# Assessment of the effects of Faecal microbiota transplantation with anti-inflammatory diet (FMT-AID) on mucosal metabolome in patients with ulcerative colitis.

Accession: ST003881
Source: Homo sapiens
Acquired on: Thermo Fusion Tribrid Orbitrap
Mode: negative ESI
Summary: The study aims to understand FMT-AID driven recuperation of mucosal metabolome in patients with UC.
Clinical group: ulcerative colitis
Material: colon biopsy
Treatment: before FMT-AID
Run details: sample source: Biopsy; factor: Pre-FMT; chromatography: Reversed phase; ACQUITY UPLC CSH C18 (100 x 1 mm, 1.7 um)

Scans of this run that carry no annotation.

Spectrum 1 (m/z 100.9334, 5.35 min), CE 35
57.0344  1.000
93.0863  0.663
83.9307  0.646
93.9626  0.583

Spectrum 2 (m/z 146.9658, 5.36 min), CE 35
61.9881  1.000
102.9317  0.025
101.0243  0.017
75.0086  0.012
102.9281  0.011
142.0788  0.011
93.9098  0.010

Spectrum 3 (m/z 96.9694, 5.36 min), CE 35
79.9571  1.000
78.9588  0.842
79.0152  0.020
79.0678  0.018

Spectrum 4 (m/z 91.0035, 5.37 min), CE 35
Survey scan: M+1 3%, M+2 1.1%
51.5586  1.000
63.9433  0.895

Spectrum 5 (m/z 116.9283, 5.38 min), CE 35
99.9255  1.000
116.9282  0.843
71.0500  0.086
73.0292  0.069
100.9257  0.023

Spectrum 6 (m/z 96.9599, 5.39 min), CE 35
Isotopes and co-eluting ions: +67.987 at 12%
96.9598  1.000
79.9571  0.418
78.9587  0.382
72.1767  0.010

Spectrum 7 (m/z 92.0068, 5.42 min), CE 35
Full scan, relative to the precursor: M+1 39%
80.9431  1.000
61.7757  0.883

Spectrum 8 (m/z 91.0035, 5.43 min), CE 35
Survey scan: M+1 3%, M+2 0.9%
81.8374  1.000
59.3422  0.950
61.1377  0.936
67.1782  0.903
78.7843  0.901
60.9294  0.895
73.6101  0.881
72.9943  0.853
71.4501  0.833
70.2493  0.814
58.4822  0.775

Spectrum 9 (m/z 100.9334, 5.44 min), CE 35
83.9306  1.000
57.0342  0.789
100.9333  0.725
72.0836  0.591
63.9903  0.530
95.9334  0.526
53.9049  0.478
50.9866  0.428

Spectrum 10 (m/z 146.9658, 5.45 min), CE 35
61.9881  1.000
102.9318  0.036
101.0243  0.014
85.9689  0.012

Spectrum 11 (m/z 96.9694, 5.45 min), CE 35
79.9571  1.000
78.9588  0.773
65.0508  0.024
93.8926  0.020
53.9508  0.020
75.9528  0.018

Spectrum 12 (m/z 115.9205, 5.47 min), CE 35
99.9255  1.000
115.9204  0.895
97.9311  0.110
59.0227  0.049

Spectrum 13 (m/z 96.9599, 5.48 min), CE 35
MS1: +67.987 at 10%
96.9598  1.000
79.9570  0.424
78.9587  0.372
73.8846  0.009

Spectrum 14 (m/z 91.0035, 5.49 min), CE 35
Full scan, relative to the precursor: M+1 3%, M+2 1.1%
64.8131  1.000
89.4871  0.960
56.6045  0.913
58.6144  0.882
87.6221  0.871
56.8918  0.854
80.2661  0.840
53.9811  0.808

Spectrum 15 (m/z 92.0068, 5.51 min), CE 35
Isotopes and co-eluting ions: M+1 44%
80.0784  1.000
62.2477  0.860
63.9853  0.856
60.0482  0.708

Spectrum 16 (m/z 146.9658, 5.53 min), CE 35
61.9881  1.000
102.9318  0.035
101.0243  0.018
89.0239  0.014
94.8672  0.013
59.0136  0.013
57.8969  0.011
133.8424  0.010

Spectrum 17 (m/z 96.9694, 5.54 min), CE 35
79.9571  1.000
78.9588  0.859
71.0373  0.020
92.0838  0.019
75.9841  0.019

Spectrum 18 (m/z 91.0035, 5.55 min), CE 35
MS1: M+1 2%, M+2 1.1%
74.9254  1.000
56.0012  0.930
67.9364  0.816
70.0031  0.790

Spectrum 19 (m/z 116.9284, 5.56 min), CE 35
99.9255  1.000
116.9282  0.815
73.0293  0.066
71.0499  0.020

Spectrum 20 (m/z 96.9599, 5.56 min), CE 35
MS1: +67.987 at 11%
96.9598  1.000
79.9571  0.448
78.9587  0.350

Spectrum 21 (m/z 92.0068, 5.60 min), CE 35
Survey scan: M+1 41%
59.8415  1.000
87.3832  1.000
54.5070  0.959

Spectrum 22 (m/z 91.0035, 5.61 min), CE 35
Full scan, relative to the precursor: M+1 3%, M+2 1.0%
51.8214  1.000
54.4174  0.884
50.9871  0.878
52.9631  0.808
76.5360  0.773

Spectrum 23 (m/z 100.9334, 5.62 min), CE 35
100.9334  1.000
57.0343  0.673
67.9956  0.542
91.1159  0.539
95.8572  0.491
83.9308  0.480
90.8653  0.474

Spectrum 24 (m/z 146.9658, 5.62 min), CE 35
61.9881  1.000
102.9318  0.039
76.0395  0.014
85.9656  0.011

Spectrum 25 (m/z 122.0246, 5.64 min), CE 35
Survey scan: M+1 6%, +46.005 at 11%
122.0244  1.000
61.9880  0.923
94.0296  0.718
66.0347  0.516
92.0265  0.511
77.9283  0.386
111.1419  0.350

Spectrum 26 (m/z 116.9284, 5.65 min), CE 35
99.9255  1.000
116.9282  0.882
73.0292  0.062
71.0500  0.024
59.0136  0.020
100.9257  0.011

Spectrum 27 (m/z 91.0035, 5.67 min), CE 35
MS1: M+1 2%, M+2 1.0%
88.4322  1.000
61.1785  0.754
62.1944  0.728
59.5011  0.689
63.3164  0.685
50.3073  0.641

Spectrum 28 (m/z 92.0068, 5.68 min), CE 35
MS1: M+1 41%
78.6089  1.000
61.5919  0.992
89.9913  0.956
64.1277  0.951
79.5621  0.832
79.5659  0.829
75.7607  0.792
66.1811  0.770

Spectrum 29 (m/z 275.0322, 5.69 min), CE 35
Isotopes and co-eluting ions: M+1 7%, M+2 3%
61.9881  1.000
190.0536  0.437
185.8841  0.231
148.0437  0.186
78.9587  0.129
96.9695  0.123
142.0510  0.101
88.0041  0.094
101.9407  0.093
145.9307  0.090
240.2039  0.080
104.8749  0.076

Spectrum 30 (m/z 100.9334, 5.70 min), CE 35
100.9334  1.000
57.0343  0.479
51.9355  0.464
64.0733  0.457
54.0395  0.419
84.0155  0.404

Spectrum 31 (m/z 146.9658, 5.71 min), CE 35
61.9881  1.000
102.9318  0.026
101.0241  0.015

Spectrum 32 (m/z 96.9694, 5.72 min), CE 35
79.9571  1.000
78.9587  0.808
86.0422  0.020
52.9373  0.018

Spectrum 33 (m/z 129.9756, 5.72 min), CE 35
61.9881  1.000
88.0402  0.057
100.9334  0.032
107.0966  0.014

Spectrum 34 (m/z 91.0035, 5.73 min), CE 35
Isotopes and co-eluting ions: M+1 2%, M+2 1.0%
59.8727  1.000
87.9369  0.963

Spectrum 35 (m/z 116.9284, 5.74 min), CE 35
99.9255  1.000
116.9282  0.786
73.0292  0.069
100.9256  0.017
71.0499  0.011
59.0136  0.010

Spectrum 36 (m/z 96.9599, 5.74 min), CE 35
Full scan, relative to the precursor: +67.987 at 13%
96.9598  1.000
79.9571  0.497
78.9588  0.383
52.5988  0.010

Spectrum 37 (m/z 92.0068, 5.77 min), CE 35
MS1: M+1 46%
52.3069  1.000
51.2693  0.995
54.5118  0.942
50.2329  0.941
50.5074  0.931

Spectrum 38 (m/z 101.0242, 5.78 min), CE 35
57.0344  1.000
64.6251  0.849
86.1415  0.806
99.1064  0.735
80.7401  0.734
50.3775  0.729
53.1968  0.717

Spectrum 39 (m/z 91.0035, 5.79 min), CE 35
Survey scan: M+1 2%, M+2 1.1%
84.4327  1.000
58.4682  0.986
52.2077  0.972
83.5289  0.925
61.6919  0.922
56.2004  0.907
74.0561  0.869
58.0438  0.829
61.5485  0.827

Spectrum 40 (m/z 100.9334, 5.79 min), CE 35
100.9333  1.000
57.0344  0.487
51.9118  0.484
64.0735  0.426

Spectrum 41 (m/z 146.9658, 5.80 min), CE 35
61.9881  1.000
102.9318  0.031
101.0243  0.030
100.9332  0.014
59.0135  0.012
121.9585  0.012
73.9211  0.010

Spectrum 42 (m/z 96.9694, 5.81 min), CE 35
79.9571  1.000
78.9588  0.836
81.9339  0.020
92.9035  0.020

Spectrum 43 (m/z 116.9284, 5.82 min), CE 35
99.9255  1.000
116.9282  0.814
73.0292  0.066
100.9259  0.017
71.0499  0.012
59.0136  0.011

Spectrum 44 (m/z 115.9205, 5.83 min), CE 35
99.9255  1.000
115.9203  0.735
97.9311  0.070

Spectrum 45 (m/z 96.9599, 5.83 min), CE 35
96.9598  1.000
79.9571  0.441
78.9588  0.372
60.0650  0.009

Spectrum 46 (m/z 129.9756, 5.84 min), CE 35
61.9881  1.000
88.0402  0.067
100.9333  0.035
84.0473  0.013

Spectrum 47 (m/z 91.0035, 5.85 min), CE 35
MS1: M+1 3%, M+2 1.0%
72.2739  1.000
80.3344  0.968
60.8447  0.958
70.0166  0.945
53.4327  0.919
73.7870  0.916
74.8540  0.906
61.5490  0.891
56.2288  0.887
50.0442  0.882
53.3493  0.881
57.2596  0.872
63.9629  0.856
56.4710  0.841

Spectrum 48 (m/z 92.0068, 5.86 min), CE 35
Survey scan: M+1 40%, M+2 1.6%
73.8742  1.000
76.7182  0.969
87.1476  0.944
61.4908  0.917
58.1761  0.904
53.2004  0.889

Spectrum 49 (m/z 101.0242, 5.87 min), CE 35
52.2896  1.000
79.5363  0.975
54.5429  0.956
90.4004  0.916
57.0344  0.905
54.0796  0.820

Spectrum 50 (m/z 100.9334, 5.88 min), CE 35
100.9333  1.000
57.0342  0.887
74.9490  0.642

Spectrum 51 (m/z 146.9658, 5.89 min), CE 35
61.9881  1.000
102.9318  0.029
101.0242  0.014
59.0136  0.014
111.0871  0.012
123.0223  0.011
65.0365  0.011

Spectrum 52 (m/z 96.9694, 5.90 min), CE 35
79.9570  1.000
78.9587  0.817
83.1387  0.027

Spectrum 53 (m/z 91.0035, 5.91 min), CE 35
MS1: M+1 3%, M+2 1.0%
62.1188  1.000
64.9023  0.806
54.5838  0.785
82.9425  0.759

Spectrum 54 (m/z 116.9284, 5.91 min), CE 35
99.9255  1.000
116.9282  0.776
73.0292  0.065
100.9256  0.017
59.0136  0.013
71.0499  0.011

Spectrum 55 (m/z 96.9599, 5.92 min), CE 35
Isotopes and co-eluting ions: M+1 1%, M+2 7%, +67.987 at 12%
96.9598  1.000
79.9571  0.532
78.9588  0.405
75.9002  0.010
54.9546  0.010
72.9793  0.009

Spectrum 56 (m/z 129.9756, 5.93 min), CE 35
61.9881  1.000
88.0401  0.045
100.9334  0.032
119.9555  0.012
51.0720  0.012

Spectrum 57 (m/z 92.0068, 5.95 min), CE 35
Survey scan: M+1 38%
86.0199  1.000
65.1005  0.970
71.6005  0.884
74.2666  0.866
88.6986  0.847

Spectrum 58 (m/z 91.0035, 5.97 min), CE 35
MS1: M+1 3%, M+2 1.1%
61.2025  1.000
83.2723  0.982
52.2523  0.971
72.3926  0.867

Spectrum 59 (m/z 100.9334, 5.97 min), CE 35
100.9334  1.000
83.9307  0.373
57.0345  0.307

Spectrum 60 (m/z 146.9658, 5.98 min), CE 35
61.9881  1.000
102.9318  0.033
102.9375  0.018
101.0243  0.014
107.1380  0.010

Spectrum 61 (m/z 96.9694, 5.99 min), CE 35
79.9570  1.000
78.9588  0.684
64.8947  0.020
78.0336  0.019
61.0888  0.017

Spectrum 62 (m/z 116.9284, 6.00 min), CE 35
99.9255  1.000
116.9282  0.899
73.0292  0.070
100.9256  0.017

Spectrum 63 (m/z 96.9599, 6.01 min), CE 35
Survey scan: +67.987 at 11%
96.9598  1.000
79.9571  0.452
78.9587  0.347
80.3148  0.011
62.2044  0.011

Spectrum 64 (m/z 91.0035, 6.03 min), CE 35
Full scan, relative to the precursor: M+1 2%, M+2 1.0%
67.5405  1.000
86.6070  0.958
63.8032  0.929
64.0248  0.875
75.6828  0.875

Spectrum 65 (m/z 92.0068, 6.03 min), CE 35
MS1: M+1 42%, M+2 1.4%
56.6609  1.000
69.8628  0.932
55.2534  0.901
52.4764  0.853

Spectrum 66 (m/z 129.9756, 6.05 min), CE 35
61.9881  1.000
88.0400  0.067
100.9335  0.025
57.9582  0.014

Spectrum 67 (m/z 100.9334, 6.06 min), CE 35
100.9335  1.000
61.5181  0.565
83.9307  0.554
64.4438  0.469
92.4382  0.402
56.9322  0.401
57.5523  0.356

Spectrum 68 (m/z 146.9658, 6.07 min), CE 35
61.9881  1.000
102.9319  0.045
101.0240  0.016
100.9332  0.014
50.9892  0.013
56.9079  0.011
92.8814  0.011
93.8556  0.011

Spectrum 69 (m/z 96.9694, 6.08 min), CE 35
79.9570  1.000
78.9587  0.780
76.8120  0.023

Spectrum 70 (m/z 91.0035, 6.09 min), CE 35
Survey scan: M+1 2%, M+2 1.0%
62.3753  1.000
52.4987  0.988
66.4965  0.972
67.1818  0.966
63.3824  0.964
60.3835  0.958
63.4915  0.957
87.1539  0.934
65.3018  0.918
57.5246  0.892

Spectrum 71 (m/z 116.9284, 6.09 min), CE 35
99.9255  1.000
116.9282  0.834
73.0292  0.054
100.9258  0.017
71.0500  0.014

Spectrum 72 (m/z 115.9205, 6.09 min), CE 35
99.9255  1.000
115.9205  0.771
97.9313  0.055
64.0963  0.046

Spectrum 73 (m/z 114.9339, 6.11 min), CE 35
97.9311  1.000
114.9338  0.739
51.9457  0.117
59.0136  0.116

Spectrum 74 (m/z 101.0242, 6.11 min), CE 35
83.9306  1.000
75.4511  0.695
60.8481  0.690
57.1212  0.681
70.8158  0.654
55.9803  0.637
65.3939  0.628

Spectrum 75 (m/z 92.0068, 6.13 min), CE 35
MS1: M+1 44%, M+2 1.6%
77.1869  1.000
62.3333  0.995
54.4703  0.920
65.8684  0.876
74.1791  0.873
69.2773  0.866
54.3755  0.858
57.9525  0.824

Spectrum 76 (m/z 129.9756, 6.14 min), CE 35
61.9881  1.000
88.0401  0.068
100.9335  0.046
76.0196  0.013
50.0466  0.013

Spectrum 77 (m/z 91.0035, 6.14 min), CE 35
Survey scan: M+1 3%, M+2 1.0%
77.0385  1.000
54.3619  0.928
77.9795  0.927
69.9701  0.912
52.1929  0.884
70.4628  0.861
51.3594  0.854
75.2445  0.792

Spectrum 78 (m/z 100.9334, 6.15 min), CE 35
100.9334  1.000
57.0344  0.378
56.0771  0.373
67.0421  0.250

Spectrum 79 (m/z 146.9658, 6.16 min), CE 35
61.9881  1.000
102.9318  0.026
139.8158  0.011

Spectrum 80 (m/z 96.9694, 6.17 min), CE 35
79.9571  1.000
78.9587  0.725
54.7848  0.023
81.8516  0.022
79.7737  0.022
52.3923  0.022

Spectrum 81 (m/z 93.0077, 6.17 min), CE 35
56.8158  1.000
53.1753  0.857
71.8143  0.830
80.9735  0.805
78.0133  0.794
76.2346  0.791
68.7989  0.773
53.5303  0.704

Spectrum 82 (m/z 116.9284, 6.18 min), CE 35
99.9255  1.000
116.9282  0.897
73.0292  0.073
100.9256  0.020
71.0499  0.019
59.0136  0.014

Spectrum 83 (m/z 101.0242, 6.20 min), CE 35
83.9305  1.000
53.4602  0.983
66.2059  0.975
67.7704  0.975
57.0342  0.974
64.6998  0.908
74.6534  0.880
64.6428  0.869
90.3007  0.840
64.7890  0.817
51.2240  0.815

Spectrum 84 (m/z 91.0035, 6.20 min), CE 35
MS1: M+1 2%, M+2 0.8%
76.3291  1.000
52.3743  0.999
76.9421  0.989
88.3628  0.977
58.6825  0.968
60.6283  0.955
68.7677  0.935
59.7576  0.932
73.5237  0.850

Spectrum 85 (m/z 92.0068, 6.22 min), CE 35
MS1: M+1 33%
55.6360  1.000
89.4647  1.000
53.1082  0.973
63.8797  0.962
85.5035  0.954
53.3592  0.953
83.1746  0.939
60.2129  0.927

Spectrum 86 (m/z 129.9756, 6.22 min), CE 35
61.9881  1.000
88.0402  0.036
100.9332  0.027
85.0291  0.014
63.0150  0.012
53.0621  0.011
59.0003  0.010
61.9299  0.010

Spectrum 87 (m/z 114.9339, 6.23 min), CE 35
97.9310  1.000
114.9337  0.756
60.7346  0.147
90.1417  0.145
72.5503  0.143
66.5348  0.133
59.3329  0.131

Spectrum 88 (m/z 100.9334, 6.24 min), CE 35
100.9333  1.000
57.0343  0.441
83.9306  0.326
71.8812  0.216
77.0902  0.197
81.9904  0.189

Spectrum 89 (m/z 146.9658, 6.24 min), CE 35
61.9881  1.000
102.9318  0.029
101.0243  0.014
100.9334  0.013

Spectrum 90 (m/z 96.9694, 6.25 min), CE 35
79.9571  1.000
78.9587  0.705
81.9072  0.019

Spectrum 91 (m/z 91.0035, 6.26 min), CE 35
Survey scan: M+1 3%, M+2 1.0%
57.8508  1.000
56.5952  0.955
77.7568  0.900
84.9363  0.803
